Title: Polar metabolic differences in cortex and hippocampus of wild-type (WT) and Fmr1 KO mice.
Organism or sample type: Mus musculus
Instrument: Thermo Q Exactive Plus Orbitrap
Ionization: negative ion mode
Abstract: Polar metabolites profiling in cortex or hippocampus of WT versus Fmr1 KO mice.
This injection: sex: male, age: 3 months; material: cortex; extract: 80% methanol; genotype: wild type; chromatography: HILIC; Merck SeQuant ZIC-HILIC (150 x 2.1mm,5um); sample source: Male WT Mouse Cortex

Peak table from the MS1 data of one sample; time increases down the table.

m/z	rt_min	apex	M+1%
110.035	3.59	5.9e4	-
172.062	3.59	5.8e4	-
173.046	3.59	4.5e4	-
213.089	3.59	4.5e4	-
210.078	3.59	3.9e4	-
174.078	3.59	3.5e4	-
212.094	3.59	3.2e4	-
919.989	3.59	3.1e4	-
718.363	3.62	4.4e4	-
167.979	3.62	3.4e4	-
227.067	3.64	1.5e5	-
101.944	3.64	3.7e4	-
263.044	3.66	4.3e4	-
133.991	3.69	2.0e5	-
97.039	3.69	4.2e4	-
722.353	3.69	3.6e4	-
131.035	3.71	1.5e5	-
87.044	3.71	1.4e5	-
116.927	3.71	9.7e4	-
107.024	3.71	8.5e4	-
124.051	3.71	7.7e4	-
175.062	3.71	7.3e4	-
114.018	3.71	6.9e4	-
614.538	3.71	5.7e4	-
86.023	3.71	5.3e4	-
164.115	3.71	4.8e4	-
184.061	3.71	4.5e4	-
96.055	3.71	3.9e4	-
108.055	3.71	3.5e4	-
91.029	3.74	2.1e5	-
177.077	3.74	6.6e4	-
213.089	3.74	6.2e4	-
614.287	3.74	5.2e4	-
210.078	3.74	4.2e4	-
216.089	3.74	4.1e4	-
190.073	3.74	3.8e4	-
112.022	3.74	3.1e4	-
228.089	3.74	3.0e4	-
134.040	3.76	6.3e4	-
494.165	3.76	3.1e4	25
